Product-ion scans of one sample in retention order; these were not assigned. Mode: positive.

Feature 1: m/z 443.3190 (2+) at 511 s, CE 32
81.0698   58; 84.0809   289; 98.0967   83; 112.1122   429; 129.1385   113; 398.7846   111; 407.3014   96; 407.7944   124; 416.3032   158; 416.7987   188; 425.3112   407; 425.8079   269; 434.3147   999; 434.8159   441

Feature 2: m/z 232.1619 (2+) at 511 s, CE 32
84.0810   361; 85.0285   381; 93.0704   123; 143.0706   186; 173.0821   114; 174.1209   175; 183.9126   264; 191.1497   106; 193.1266   207; 209.1614   115; 214.1515   999; 214.6539   222; 223.1565   422; 403.2958   111

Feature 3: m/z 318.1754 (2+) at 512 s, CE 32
107.0504   180; 110.0718   488; 136.0761   516; 202.8735   146; 218.8698   205; 277.1652   407; 286.1670   703; 286.6712   264; 295.1712   226; 300.1582   475; 300.6711   261; 309.1712   999; 309.6718   393; 322.9541   140

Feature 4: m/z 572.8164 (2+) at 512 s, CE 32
84.0809   231; 86.0965   356; 112.1123   153; 128.0708   228; 129.1024   350; 155.1180   142; 241.1551   305; 260.1971   360; 269.1474   287; 286.2132   194; 397.2462   132; 415.2556   141; 528.3398   999; 529.3433   205

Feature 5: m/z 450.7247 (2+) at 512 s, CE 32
72.0809   999; 152.0707   122; 157.0608   113; 212.1396   122; 239.1036   157; 251.1399   124; 256.1283   342; 274.1873   232; 284.1235   127; 287.1353   133; 398.6958   224; 403.2300   683; 518.2581   419; 617.3256   430

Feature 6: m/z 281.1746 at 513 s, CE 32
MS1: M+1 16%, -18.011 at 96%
67.0543   342; 69.0701   280; 81.0701   442; 95.0491   381; 111.0442   689; 113.0598   326; 125.0599   288; 151.1120   704; 165.1274   407; 217.1581   438; 235.1694   839; 245.1537   470; 263.1640   999; 281.1785   859

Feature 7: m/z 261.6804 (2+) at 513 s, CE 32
84.0810   187; 129.1030   91; 201.1629   188; 220.6665   107; 229.6729   714; 230.1739   207; 238.6777   184; 243.1374   77; 243.6698   125; 252.6752   999; 253.1768   310; 261.6808   321; 318.2427   57; 401.3184   63

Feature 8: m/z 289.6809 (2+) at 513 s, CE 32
81.0699   70; 83.0857   58; 84.0813   288; 200.9215   51; 209.0925   55; 223.6244   121; 232.6336   78; 239.1414   106; 257.6712   54; 271.1704   98; 280.1779   154; 280.6764   441; 281.1790   221; 289.6814   999

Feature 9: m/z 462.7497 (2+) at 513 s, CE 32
72.0809   95; 84.0446   62; 84.0810   82; 212.1411   60; 274.1887   71; 304.1606   160; 375.7040   156; 403.2300   71; 404.2321   78; 417.2882   55; 418.2966   125; 440.2223   999; 440.7221   287; 444.2288   54

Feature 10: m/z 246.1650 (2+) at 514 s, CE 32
70.0651   156; 114.1025   210; 183.9122   657; 199.9435   213; 213.9596   212; 214.1576   227; 215.1664   202; 217.9545   247; 223.1627   185; 228.1550   391; 231.9714   136; 237.1600   999; 237.6609   216; 246.1662   187

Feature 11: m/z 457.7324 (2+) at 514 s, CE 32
72.0809   999; 201.1231   134; 212.1397   162; 239.1026   145; 240.1364   108; 256.1288   347; 274.1873   111; 284.1241   151; 287.1346   124; 403.2309   354; 405.7022   166; 532.2733   475; 631.3411   600; 632.3415   131

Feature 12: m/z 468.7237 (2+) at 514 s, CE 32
72.0810   80; 113.0712   25; 212.1395   90; 240.1350   68; 274.1851   24; 382.2070   235; 382.7093   59; 403.2310   30; 425.2124   24; 446.7289   999; 447.2296   344; 468.7235   232; 741.4182   24; 870.4698   40

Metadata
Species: Homo sapiens
MS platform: Thermo Q Exactive HF-X Orbitrap
Material: seminal plasma
Birth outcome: Not-live birth
Clinical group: low semen quality
This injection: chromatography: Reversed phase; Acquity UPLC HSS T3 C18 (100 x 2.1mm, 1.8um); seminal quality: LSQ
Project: Sperm Environmental Epigenetics and Development Study (SEEDS)
